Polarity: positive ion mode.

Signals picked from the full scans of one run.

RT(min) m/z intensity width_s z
0.07 279.092 8.5e3 9 -
0.14 307.906 3.7e3 10 -
0.14 218.974 4.8e3 3 -
0.14 255.010 3.9e3 5 -
0.16 144.998 3.7e3 2 -
0.19 146.974 3.5e3 13 -
0.21 241.976 3.8e3 2 -
0.21 236.995 4.4e3 3 -
0.22 279.910 4.2e3 7 -
0.23 279.092 7.9e3 5 -
0.23 255.010 4.0e3 3 -
0.23 218.974 4.7e3 6 -
0.24 255.945 9.4e3 6 -
0.24 272.933 5.8e3 4 -
0.24 236.999 4.5e3 2 -
0.25 272.936 5.6e3 3 -
0.25 145.000 4.1e3 6 -
0.26 230.889 3.4e3 9 -
0.27 295.118 1.5e4 2 1
0.27 305.148 8.2e3 3 -
0.27 167.548 3.5e3 3 -
0.27 325.918 3.4e3 10 -
0.28 267.143 1.0e4 2 -
0.29 208.085 4.4e3 2 -
0.29 274.965 5.9e3 4 -
0.30 257.975 2.0e4 2 -
0.30 126.995 9.2e3 2 -
0.30 169.045 2.3e4 1 -
0.30 224.989 1.9e4 2 -
0.30 146.028 1.7e4 2 -
0.30 239.966 1.6e4 2 -
0.30 198.939 1.5e4 2 -
0.30 255.942 1.2e4 8 -
0.30 323.091 9.8e3 1 -
0.30 145.005 8.2e3 2 -
0.30 308.217 8.0e3 2 -
0.30 168.565 7.9e3 2 -
0.30 168.023 7.7e3 2 -
0.30 300.076 7.4e3 1 -
0.30 216.950 6.4e3 2 -
0.30 186.033 6.4e3 2 -
0.30 73.530 5.9e3 1 -
0.30 202.629 4.8e3 2 -
0.30 171.098 4.8e3 1 -
0.30 199.611 4.8e3 2 -
0.30 282.064 4.1e3 2 -
0.30 82.535 3.4e3 1 -
0.30 100.546 3.3e3 2 -
0.31 245.234 1.6e4 1 -
0.31 341.100 6.9e3 2 -
0.31 159.558 5.8e3 2 -
0.31 83.013 4.7e3 1 -
0.31 213.207 4.4e3 1 -
0.31 342.099 1.2e4 1 -
0.32 295.149 9.2e3 2 -
0.32 291.157 4.8e3 1 -
0.32 421.132 2.2e4 1 -
0.32 405.156 1.3e4 1 -
0.32 218.151 6.0e3 3 -
0.33 437.108 1.7e4 1 -
0.33 584.139 1.5e4 1 -
0.33 484.040 2.2e4 2 -
0.33 360.998 1.6e4 1 -
0.33 293.013 4.5e3 1 -
0.34 213.074 1.8e4 1 -
0.34 188.175 8.4e3 3 -
0.34 197.099 5.4e3 1 -
0.34 180.904 2.3e4 1 -
0.35 201.933 2.2e4 2 -
0.35 222.028 1.7e4 2 -
0.35 263.012 1.1e4 2 -
0.35 457.831 5.2e3 2 -
0.35 174.894 4.9e3 1 -
0.35 189.133 2.3e4 1 -
0.35 272.125 2.2e4 2 -
0.35 185.958 1.3e4 2 -
0.35 441.854 1.3e4 1 -
0.35 206.101 1.3e4 1 -
0.35 93.043 1.2e4 2 -
0.35 305.918 1.2e4 1 -
0.35 182.092 1.1e4 2 -
0.35 169.985 1.1e4 1 -
0.35 321.893 1.1e4 1 -
0.35 425.880 9.9e3 1 -
0.35 468.889 9.2e3 1 -
0.35 295.151 8.3e3 1 -
0.35 577.786 6.9e3 1 -
0.35 307.161 6.6e3 2 -
0.35 364.905 6.3e3 1 -
0.35 225.124 6.3e3 2 -
0.35 181.056 6.2e3 2 -
0.35 95.058 4.2e3 2 -
0.35 124.086 4.1e3 2 -
0.35 534.774 3.9e3 1 -
0.35 294.853 3.8e3 1 -
0.35 440.934 3.7e3 3 -
0.35 152.031 3.2e3 2 -
0.36 348.931 1.3e4 1 -
0.36 320.975 1.3e4 3 -
0.36 495.928 7.9e3 1 -
0.36 336.950 7.6e3 3 -
0.36 483.948 6.9e3 2 -
0.36 630.947 4.2e3 1 -
0.36 391.190 3.9e3 2 -
0.36 241.029 2.4e4 3 -
0.36 166.052 2.3e4 2 -
0.36 233.062 1.5e4 5 -
0.36 141.064 1.5e4 2 -
0.36 102.053 1.4e4 1 -
0.36 339.064 1.1e4 1 -
0.36 342.141 5.4e3 2 -
0.36 202.068 4.9e3 3 -
0.36 357.249 4.7e3 3 -
0.36 377.020 3.8e3 2 -
0.36 179.126 3.8e3 2 -
0.36 380.097 3.7e3 2 -
0.36 323.085 3.4e3 2 -
0.36 350.987 3.2e3 2 -
0.36 459.025 3.2e3 2 -
0.37 312.028 1.7e4 2 -
0.37 375.223 1.6e4 3 -
0.37 338.157 1.6e4 2 -
0.37 234.097 1.6e4 2 -
0.37 389.146 1.5e4 1 -
0.37 381.962 1.1e4 2 -
0.37 410.004 9.7e3 2 -
0.37 320.146 9.3e3 1 -
0.37 216.086 9.3e3 3 -
0.37 211.142 6.7e3 1 -
0.37 474.081 6.4e3 2 -
0.37 83.059 4.7e3 3 -
0.37 437.041 3.7e3 1 -
0.37 504.182 3.3e3 1 -
0.37 373.170 3.1e3 1 -
0.37 158.126 1.5e4 1 -
0.37 313.114 1.2e4 1 -
0.37 308.146 1.2e4 2 -
0.37 237.087 7.8e3 2 -
0.37 254.115 6.8e3 1 -
0.37 334.007 5.5e3 3 -
0.37 523.159 4.7e3 2 -
0.37 730.240 4.3e3 2 -
0.37 191.101 4.2e3 2 -
0.37 746.216 4.0e3 2 -
0.37 427.100 3.6e3 3 -
0.38 568.190 2.1e4 2 1
0.38 370.053 2.0e4 1 1
0.38 280.102 1.2e4 2 -
0.38 171.148 9.5e3 2 -
0.38 297.142 8.6e3 1 -
0.38 386.025 8.5e3 2 -
0.38 354.076 6.8e3 2 -
0.38 505.988 4.5e3 2 -
0.38 427.095 3.6e3 2 -
0.38 528.200 3.6e3 2 -
0.38 469.947 3.5e3 3 -
0.38 417.200 3.5e3 2 -
0.38 317.193 2.1e4 2 -
0.38 422.107 2.0e4 2 1
0.38 288.246 2.0e4 2 -
0.38 260.053 1.4e4 3 -
0.38 70.063 7.9e3 3 -
0.38 463.129 7.8e3 3 -
0.38 585.162 5.9e3 3 1
0.38 314.086 5.4e3 2 -
0.38 366.136 5.3e3 1 -
0.38 200.022 4.5e3 2 -
0.38 226.071 4.4e3 3 -
0.38 468.023 3.5e3 4 -
0.38 456.001 3.4e3 2 -
0.38 369.250 3.2e3 2 -
0.38 387.927 3.2e3 1 -
0.39 282.119 2.2e4 3 -
0.39 406.136 1.3e4 3 -
0.39 228.978 1.3e4 3 -
0.39 169.096 9.6e3 2 -
0.39 199.105 9.2e3 1 -
0.39 248.110 7.1e3 3 -
0.39 268.164 6.5e3 2 -
0.39 335.195 3.5e3 1 -
0.39 326.954 3.4e3 2 -
0.39 177.006 3.3e3 5 -
0.40 286.151 2.3e4 2 -
0.40 183.110 2.2e4 2 -
0.40 547.287 2.1e4 1 1
0.40 361.183 2.0e4 2 -
0.40 190.106 1.8e4 2 -
0.40 362.108 1.8e4 2 1
0.40 218.103 1.8e4 3 -
0.40 186.075 1.6e4 3 -
0.40 153.101 1.6e4 2 -
0.40 329.046 1.5e4 2 -
0.40 154.085 1.3e4 2 -
0.40 173.094 1.2e4 2 -
0.40 484.279 1.1e4 2 -
0.40 300.190 1.1e4 2 -
0.40 341.047 1.1e4 2 -
0.40 140.068 1.1e4 2 -
0.40 213.125 1.0e4 2 -
0.40 188.125 9.8e3 2 -
0.40 123.089 8.4e3 2 -
0.40 174.085 8.4e3 2 -
0.40 320.074 8.2e3 1 -
0.40 168.064 8.0e3 2 -
0.40 447.161 7.7e3 2 1
0.40 303.165 7.2e3 1 -
0.40 112.073 7.2e3 2 -
0.40 284.123 7.0e3 3 -
0.40 305.149 6.8e3 2 -
0.40 330.060 6.7e3 2 -
0.40 403.250 6.4e3 1 -
0.40 136.059 6.3e3 2 -
0.40 328.188 6.3e3 2 -
0.40 178.086 6.2e3 2 -
0.40 288.116 6.1e3 1 -
0.40 373.179 6.1e3 2 -
0.40 387.191 5.7e3 2 -
0.40 373.071 5.5e3 2 -
0.40 326.171 5.4e3 2 -
0.40 298.175 5.3e3 2 -
0.40 431.043 5.2e3 3 -
0.40 520.021 5.2e3 2 -
0.40 164.068 4.8e3 1 -
0.40 334.120 4.4e3 2 -
0.40 327.067 4.3e3 2 -
0.40 358.023 3.9e3 3 -
0.40 238.036 3.6e3 3 -
0.40 143.080 3.5e3 1 -
0.40 342.092 3.3e3 1 -
0.40 125.069 3.2e3 2 -
0.40 535.988 3.2e3 2 -
0.40 395.062 3.2e3 6 -
0.40 277.100 2.2e4 2 -
0.40 218.100 1.8e4 4 -
0.40 211.106 1.5e4 2 -
0.40 209.053 8.8e3 2 -
0.40 381.010 8.7e3 4 -
0.40 304.153 8.3e3 2 -
0.40 414.972 5.6e3 8 -
0.40 167.117 5.4e3 2 -
0.40 165.100 4.6e3 2 -
0.40 446.036 4.6e3 4 -
0.40 478.976 4.3e3 3 -
0.40 201.124 4.2e3 2 -
0.40 332.885 4.2e3 5 -
0.40 410.951 3.4e3 6 -
0.41 267.059 1.9e4 3 -
0.41 412.234 6.1e3 2 -
0.41 380.122 4.6e3 2 -
0.41 176.102 1.3e4 7 -
0.41 261.038 4.9e3 5 -
0.42 232.116 1.6e4 7 -
0.42 281.147 1.2e4 2 -
0.42 254.007 1.2e4 2 -
0.42 351.986 6.1e3 3 -
0.42 290.054 7.8e3 6 -
0.42 305.964 4.2e3 4 -
0.42 390.193 3.2e3 3 -
0.43 276.109 5.4e3 4 -
0.43 419.913 3.2e3 5 -
0.44 316.994 1.0e4 10 -
0.45 136.929 1.9e4 9 -
0.45 84.079 6.9e3 9 -
0.45 161.978 6.5e3 9 -
0.45 241.029 9.4e3 6 -
0.45 248.955 8.6e3 5 -
0.45 222.037 3.6e3 2 -
0.46 193.929 5.6e3 9 -
0.46 275.933 4.1e3 7 -
0.46 186.112 3.9e3 2 -
0.46 312.973 4.7e3 2 -
0.46 263.008 4.7e3 3 -
0.46 181.005 3.9e3 5 -
0.46 179.991 3.4e3 2 -
0.46 420.927 3.3e3 4 -
0.47 285.003 9.6e3 4 -
0.47 442.924 5.2e3 4 -
0.47 349.021 4.7e3 3 -
0.47 179.988 3.4e3 9 -
0.47 353.039 8.9e3 5 -
0.47 368.930 6.3e3 6 -
0.47 406.878 5.3e3 6 -
0.47 250.125 5.1e3 2 -
0.47 442.919 4.8e3 4 -
0.48 306.998 2.2e4 3 -
0.48 113.962 1.2e4 7 -
0.48 204.085 9.3e3 6 -
0.48 172.974 8.8e3 4 -
0.48 320.031 5.7e3 5 -
0.48 404.972 4.4e3 3 -
0.48 265.023 9.8e3 7 -
0.48 283.034 4.6e3 3 -
0.49 150.076 1.2e4 3 -
0.49 313.016 4.0e3 1 -
0.49 241.973 3.3e3 6 -
0.50 157.023 1.9e4 2 -
0.50 195.967 1.3e4 9 -
0.50 236.070 6.3e3 8 -
0.50 139.014 3.6e3 3 -
0.51 258.143 1.3e4 4 -
0.51 128.949 1.0e4 7 -
0.51 219.135 8.0e3 4 -
0.51 202.038 1.9e4 4 -
0.51 141.957 1.1e4 10 -
0.51 287.242 6.7e3 4 -
0.51 190.107 5.1e3 3 -
0.52 136.060 3.3e3 2 -
0.52 143.995 2.2e4 4 -
0.52 140.999 2.0e4 1 -
0.52 131.086 1.5e4 1 -
0.52 194.153 1.5e4 1 -
0.52 197.171 1.1e4 12 -
0.52 199.186 3.8e3 9 -
0.52 187.063 3.7e3 1 -
0.52 463.129 3.6e3 1 -
0.53 172.096 2.3e4 4 -
0.53 371.086 1.6e4 2 -
0.53 390.192 1.5e4 2 1
0.53 273.112 1.4e4 3 -
0.53 277.100 1.3e4 2 -
0.53 319.118 9.5e3 2 -
0.53 498.025 9.2e3 7 -
0.53 303.087 6.3e3 3 -
0.53 160.132 5.8e3 3 -
0.53 355.111 3.9e3 2 -
0.53 254.007 1.4e4 3 -
0.53 385.139 1.4e4 2 -
0.53 104.212 7.3e3 2 -
0.53 154.085 4.4e3 3 -
0.53 403.980 3.5e3 3 -
0.54 395.055 1.2e4 2 -
0.54 126.091 1.1e4 2 -
0.54 412.983 9.7e3 1 -
0.54 298.179 6.6e3 3 -
0.54 400.099 5.6e3 1 -
0.54 178.086 4.8e3 1 -
0.54 372.188 4.6e3 2 -
0.54 146.092 4.4e3 2 -
0.54 143.118 3.7e3 1 -
0.54 210.020 2.4e4 2 -
0.54 380.997 2.3e4 1 -
0.54 361.182 2.3e4 1 -
0.54 329.031 1.7e4 2 -
0.54 150.980 1.7e4 2 -
0.54 283.031 1.7e4 2 -
0.54 313.052 1.6e4 2 -
0.54 245.077 1.6e4 2 -
0.54 96.008 1.6e4 2 -
0.54 300.192 1.5e4 2 -
0.54 222.040 1.3e4 2 -
0.54 155.045 1.2e4 1 -
0.54 390.985 1.2e4 2 -
0.54 181.009 1.2e4 2 -
0.54 431.038 1.1e4 3 -
0.54 243.133 1.1e4 2 -
0.54 141.013 9.6e3 1 -
0.54 179.045 7.9e3 1 -
0.54 360.982 7.9e3 1 -
0.54 398.930 7.7e3 2 -
0.54 484.276 7.1e3 1 -
0.54 207.982 7.0e3 2 -
0.54 121.039 6.5e3 1 -
0.54 207.033 6.3e3 1 -
0.54 153.102 5.1e3 3 -
0.54 212.961 5.1e3 2 -
0.54 271.127 4.8e3 2 -
0.54 301.138 4.1e3 1 -
0.54 359.059 4.0e3 1 -
0.54 430.075 3.5e3 2 -
0.54 128.070 3.4e3 3 -
0.54 346.932 3.3e3 1 -
0.54 478.973 3.1e3 2 -
0.55 186.112 2.3e4 3 1
0.55 280.139 2.2e4 2 -
0.55 259.025 1.6e4 2 -
0.55 331.044 1.5e4 2 -
0.55 247.141 1.2e4 5 -
0.55 319.009 1.2e4 2 -
0.55 244.117 1.0e4 2 -
0.55 112.050 6.0e3 2 -
0.55 375.013 5.4e3 3 -
0.55 275.005 5.4e3 3 -
0.55 223.005 4.4e3 2 -
0.55 318.093 3.8e3 2 -
0.55 105.514 3.7e3 3 -
0.55 96.509 3.3e3 3 -
0.55 213.125 6.4e3 5 -
0.55 368.992 5.5e3 2 -
0.55 165.102 5.2e3 2 -
0.55 307.137 3.2e3 2 -
0.56 237.027 2.0e4 1 -
0.56 201.006 1.8e4 2 -
0.56 170.012 1.5e4 2 -
0.56 110.975 1.5e4 2 -
0.56 152.002 1.5e4 1 -
0.56 136.025 1.2e4 2 -
0.56 183.112 7.5e3 8 -
0.56 173.012 5.3e3 2 -
0.56 252.985 3.9e3 2 -
0.56 154.036 3.7e3 1 -
